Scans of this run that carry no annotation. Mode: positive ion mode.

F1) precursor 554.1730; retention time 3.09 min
strong (>30%): 355.0694 371.1003
medium (5-30%): 207.0307 223.0611 266.9996 281.0514 297.0772 519.1471 537.1418 554.1689
weak (<5%): 341.0147 420.1821 445.1202

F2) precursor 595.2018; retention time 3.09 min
strong (>30%): 59.0623 560.4774 595.1990
medium (5-30%): 137.1297 239.0017 401.1844 403.2080 446.3836 462.9573 469.2157 517.2654 524.4563 535.3055 541.4588 542.4712 559.4637 577.4703 578.4711 578.4885 578.5107
weak (<5%): 195.0334 392.3584

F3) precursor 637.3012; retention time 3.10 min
strong (>30%): 581.2430 637.3038
medium (5-30%): 393.0851 525.1796
weak (<5%): 337.0198 575.2040

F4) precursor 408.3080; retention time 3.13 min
strong (>30%): 221.1739 250.1769 266.1720 408.3062
medium (5-30%): 81.0197 94.0262 149.0232 150.0886 164.1042 178.1172 192.1383 195.1246 206.1515 220.1650 222.1783 248.1626 362.3039 391.3337 406.2980
weak (<5%): 391.2892

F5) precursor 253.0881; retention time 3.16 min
strong (>30%): 59.0629 116.9685 195.0357
medium (5-30%): 134.9782 253.0888

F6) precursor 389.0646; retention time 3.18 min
strong (>30%): 195.0358
medium (5-30%): 116.9678 371.0557 389.0636
weak (<5%): 134.9780

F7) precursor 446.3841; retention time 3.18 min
strong (>30%): 446.3854
medium (5-30%): 59.0636 60.0668 100.1144 165.0994 281.2478 405.2426 405.3150 411.3167 411.3655 428.3634 429.3697 429.4026
weak (<5%): 161.1329 299.1533 299.2656 309.2107 317.2599 383.3695

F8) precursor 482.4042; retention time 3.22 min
strong (>30%): 283.1757 482.4016
medium (5-30%): 89.0601 133.0869 177.1126 419.3813 429.3731 465.3679 465.3851
weak (<5%): 239.1530

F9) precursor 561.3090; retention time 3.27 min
strong (>30%): 217.0170 561.3082
medium (5-30%): 367.2823

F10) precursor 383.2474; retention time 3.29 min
strong (>30%): 323.2255
medium (5-30%): 341.2353 383.2483

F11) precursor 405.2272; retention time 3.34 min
strong (>30%): 405.2296
medium (5-30%): 195.0355 245.1879 314.2823 323.2161 323.2338 344.9873 345.2108
weak (<5%): 115.0792 131.0751 217.0275 253.2476 370.2628

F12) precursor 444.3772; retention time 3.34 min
strong (>30%): 59.0630 444.3791
medium (5-30%): 310.2119 323.2286 324.2285 384.2510
weak (<5%): 309.2231 342.2408

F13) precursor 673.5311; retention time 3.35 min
strong (>30%): 329.2418 673.5284
medium (5-30%): 367.2831 389.2565
weak (<5%): 613.4940

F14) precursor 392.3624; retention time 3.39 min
strong (>30%): 59.0632 149.0216 392.3605
medium (5-30%): 113.0570 113.1336 150.0269 150.0406 204.1917 234.2049 351.3027 351.3209

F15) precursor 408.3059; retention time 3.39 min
strong (>30%): 221.1758 250.1775 266.1725 408.3102
medium (5-30%): 81.0196 94.0282 149.0233 164.1052 178.1204 192.1383 195.1205 206.1511 220.1676 248.1567 362.2971 367.2759 391.3414
weak (<5%): 136.0732 167.0329 334.2998

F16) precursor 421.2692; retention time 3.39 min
strong (>30%): 113.0032 169.0271 256.9989 338.9803
medium (5-30%): 59.0651 195.0289 198.9599 214.9552 215.8781 259.0639 321.1449 338.9655

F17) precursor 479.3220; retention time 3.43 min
strong (>30%): 59.0627 479.3217
medium (5-30%): 116.9720 314.9861 323.2280 443.3700 461.3850
weak (<5%): 195.0361 370.3072

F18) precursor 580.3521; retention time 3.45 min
strong (>30%): 195.0360
medium (5-30%): 116.9673 544.4849 580.3505
weak (<5%): 455.3248 563.2710 563.4251

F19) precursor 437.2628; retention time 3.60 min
strong (>30%): 59.0626 437.2629
medium (5-30%): 153.0578 256.9645 377.1879 389.2339 419.2370 419.3507 419.3746 420.3767
weak (<5%): 195.0423 316.9896 355.2657 377.0454 389.2560 420.3550

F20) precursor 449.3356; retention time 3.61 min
strong (>30%): 59.0632 342.3097 414.3303 449.3367
medium (5-30%): 129.0562 195.0371 341.3182 381.2912 387.3159 396.3088 414.3169 414.3491 432.3281 432.3409
weak (<5%): 197.0451 255.0018 341.2949 367.2711 388.9745 432.3577

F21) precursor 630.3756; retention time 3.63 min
strong (>30%): 373.0987 531.2690 630.3781
medium (5-30%): 100.1127 119.0872 223.0633 268.9973 355.0679 356.0758 357.0683 371.1007 372.0923 381.2947 397.2001 447.1136 531.2966 570.2202
weak (<5%): 267.0005 281.0502 372.1081 568.2173 570.2505

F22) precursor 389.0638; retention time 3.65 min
strong (>30%): 195.0357
medium (5-30%): 116.9682 371.0529 389.0663

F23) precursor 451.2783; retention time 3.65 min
strong (>30%): 59.0638 390.9807 416.3445 434.3613
medium (5-30%): 195.0335 195.0493 434.2092

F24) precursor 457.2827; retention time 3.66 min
strong (>30%): 323.2236 457.2845
medium (5-30%): 341.2346 397.2612

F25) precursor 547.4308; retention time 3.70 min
strong (>30%): 59.0630 547.4272
medium (5-30%): 195.0452 365.3180 427.0194 433.3945 445.0394 487.0190 513.3403 530.3890
weak (<5%): 188.9846 457.0014

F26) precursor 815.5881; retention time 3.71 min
strong (>30%): 457.2820 755.5664 815.5878
medium (5-30%): 323.2254 397.2615 415.2712 663.5187 681.5320
weak (<5%): 341.2364

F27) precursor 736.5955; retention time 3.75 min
strong (>30%): 342.3079 359.3152 360.3186 361.3218 378.2892 557.4426
medium (5-30%): 267.2680 268.2711 341.3040 343.3109 376.3426 377.3445 378.3481 736.5961
weak (<5%): 557.9443

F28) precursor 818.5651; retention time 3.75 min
strong (>30%): 460.2571 818.5635
medium (5-30%): 323.2254 397.2609
weak (<5%): 341.2364 755.5685

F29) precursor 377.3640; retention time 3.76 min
strong (>30%): 268.2722 342.3088 360.3199
medium (5-30%): 267.2686 286.2832
weak (<5%): 57.0728 71.0876 95.0868 341.3061

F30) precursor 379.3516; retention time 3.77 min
strong (>30%): 344.3134 362.3253
medium (5-30%): 149.0251 268.2726 270.2740 342.3091 343.3126 379.3539
weak (<5%): 288.2874

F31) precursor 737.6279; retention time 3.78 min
strong (>30%): 360.3195 361.3212 378.2884 378.7905 379.2920 557.9437 558.4458
medium (5-30%): 268.2729 323.2278 341.3048 342.3090 343.3098 344.3133 359.3159 362.3255 376.3421 377.3457 378.3477 379.3510 415.2748 557.4432
weak (<5%): 245.1602

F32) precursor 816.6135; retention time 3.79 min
strong (>30%): 457.2824 458.2864 756.5700
medium (5-30%): 323.2255 324.2289 397.2629 398.2643 415.2717 416.2738 664.5255 682.5341 755.5646
weak (<5%): 341.2359

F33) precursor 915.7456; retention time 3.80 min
strong (>30%): 378.2892 557.4418
medium (5-30%): 736.5953
weak (<5%): 557.9435

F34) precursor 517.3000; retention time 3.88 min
strong (>30%): 323.2255 457.2820
medium (5-30%): 341.2361 397.2620

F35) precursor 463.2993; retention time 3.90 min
strong (>30%): 381.2958
medium (5-30%): 104.9928 329.2404 403.2774 463.2962

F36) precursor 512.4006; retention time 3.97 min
strong (>30%): 379.3596 421.3668 449.3655 467.3734 477.3559 495.3667
medium (5-30%): 125.0587 133.0871 177.0917 318.2809 323.3339 327.2035 335.3316 361.3106 363.3197 381.3266 389.3342 403.3607 407.3542 417.3345 431.3487 435.3436

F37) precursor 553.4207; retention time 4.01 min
strong (>30%): 195.0360 553.4185
medium (5-30%): 59.0629 116.9658 323.2251 489.4628 493.2834 517.4468 535.4251 535.4722
weak (<5%): 457.2743

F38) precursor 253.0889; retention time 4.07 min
strong (>30%): 59.0631 116.9682 195.0360
medium (5-30%): 134.9780 253.0899

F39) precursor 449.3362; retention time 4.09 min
strong (>30%): 59.0629 449.3381
medium (5-30%): 414.3324

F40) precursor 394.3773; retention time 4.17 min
strong (>30%): 59.0623 195.1211 232.9831 293.0023 377.3216 394.3741
medium (5-30%): 89.0641 114.1323 133.0870 149.0216 150.0247 151.0259 152.0293 250.9929 311.0149 335.0492 377.3424
weak (<5%): 359.2846

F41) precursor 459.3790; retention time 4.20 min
strong (>30%): 59.0629
medium (5-30%): 325.2445 442.3214
weak (<5%): 324.2286 399.0305

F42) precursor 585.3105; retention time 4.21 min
strong (>30%): 195.0355
medium (5-30%): 116.9680 585.3140
weak (<5%): 372.2313 423.3101

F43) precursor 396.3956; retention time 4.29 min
strong (>30%): 59.0627 149.0244 379.2139 396.3910
medium (5-30%): 57.0739 71.0873 101.0609 113.1351 261.1532 319.2914 379.3139

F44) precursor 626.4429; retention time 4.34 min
strong (>30%): 626.4368
medium (5-30%): 159.0789 219.1029 275.1647 331.2239 331.2365 385.1598 441.2214
weak (<5%): 163.1106 201.0902 219.1774 237.0776 238.0822 257.1566 259.1652 260.1743 355.0675 385.1841 432.3924 441.2436 497.2944 551.3157

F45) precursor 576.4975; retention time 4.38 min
strong (>30%): 279.2315 559.4702 576.4945
medium (5-30%): 541.4589
weak (<5%): 447.3423 523.4423

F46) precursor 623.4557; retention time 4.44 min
strong (>30%): 623.4509
medium (5-30%): 59.0628 371.0556
weak (<5%): 237.0875 415.0249 427.3521 437.3295 517.2078 528.2060 545.2763 561.2686 563.2422 565.3913

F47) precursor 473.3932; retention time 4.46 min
strong (>30%): 59.0628 473.3951
medium (5-30%): 195.0366 237.0792 279.0954
weak (<5%): 116.9648 415.3151

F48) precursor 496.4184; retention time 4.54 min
strong (>30%): 283.1747 376.2872 436.3112 496.4137
medium (5-30%): 133.0854 184.0750 419.3577 437.3115 461.3473 478.3341 479.4049
weak (<5%): 59.0628 89.0613 177.1103 283.2029 394.2986 419.3423

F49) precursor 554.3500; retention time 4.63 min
strong (>30%): 217.0179
medium (5-30%): 360.3240 554.3519
weak (<5%): 436.3024

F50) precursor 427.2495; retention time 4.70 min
strong (>30%): 427.2520
medium (5-30%): 164.9860 179.0011 194.9962 247.0650
weak (<5%): 180.9809 196.9752 197.0113 210.9929 232.9854 261.0794 263.0598 265.0709 329.1442

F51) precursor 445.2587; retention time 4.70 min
strong (>30%): 427.2534
medium (5-30%): 59.0636 164.9867 167.0748 179.0002 247.0641 428.3772
weak (<5%): 165.0939 428.3591

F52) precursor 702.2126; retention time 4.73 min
strong (>30%): 341.0189 355.0726 371.1013 429.0868 445.1193 702.2095
medium (5-30%): 223.0633 267.0016 281.0494 297.0839 667.1716
weak (<5%): 285.0074 299.0633 503.1089 519.1404 643.2892 651.1430

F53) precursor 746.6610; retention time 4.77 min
strong (>30%): 360.3230 409.3278
medium (5-30%): 125.1079 184.0738 547.3290 643.2782 687.4018 746.6634
weak (<5%): 126.1069

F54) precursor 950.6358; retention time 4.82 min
strong (>30%): 621.3071 950.6305
medium (5-30%): 638.3373 691.3439 709.3539 747.4056 765.4171 803.4717 821.4805
weak (<5%): 259.1713 330.2621 509.1801 543.2977 565.2509 583.3580 599.3553 655.4084 803.4968 859.5253 877.5343 915.5934 933.6066

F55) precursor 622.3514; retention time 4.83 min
strong (>30%): 509.1862 510.1895 566.2518
medium (5-30%): 223.0532 224.0561 271.2071 272.2102 279.1156 280.1196 335.1789 336.1818 434.1589 453.1249 454.1280 565.2487
weak (<5%): 215.1440 397.0589 398.0643 433.1529

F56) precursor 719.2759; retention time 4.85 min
strong (>30%): 719.2782
medium (5-30%): 184.0743
weak (<5%): 367.1030 463.3306 659.2558 677.2883 701.5499 701.5684 717.2932

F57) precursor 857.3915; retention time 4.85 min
strong (>30%): 237.0835
medium (5-30%): 195.0363

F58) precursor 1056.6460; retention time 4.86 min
strong (>30%): 621.3087 638.3358
medium (5-30%): 565.2459 1056.6440

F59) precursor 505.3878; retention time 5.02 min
strong (>30%): 403.3581 445.3668 505.3812
medium (5-30%): 179.1109 307.2931 417.3699 487.3757
weak (<5%): 59.0634 83.0881 175.1055 175.1148 203.1502 205.1153 427.3524

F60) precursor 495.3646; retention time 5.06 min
strong (>30%): 419.3504 495.3585
medium (5-30%): 125.0607 153.0536
weak (<5%): 169.0482 413.2636

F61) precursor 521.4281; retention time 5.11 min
strong (>30%): 59.0626 521.4294
medium (5-30%): 503.4135
weak (<5%): 195.0325 417.1619 445.3630

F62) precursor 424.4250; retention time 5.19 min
strong (>30%): 59.0629 424.4256
medium (5-30%): 239.1539 407.3356

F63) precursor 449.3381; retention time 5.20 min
strong (>30%): 59.0618 195.0390 449.3345
medium (5-30%): 167.1007 196.0333
weak (<5%): 116.9660 414.3374 431.0238

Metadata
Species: Homo sapiens
Sample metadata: material: fasted plasma; method: positive mode QTOF; clinical group: bipolar disorder (type I)
Study: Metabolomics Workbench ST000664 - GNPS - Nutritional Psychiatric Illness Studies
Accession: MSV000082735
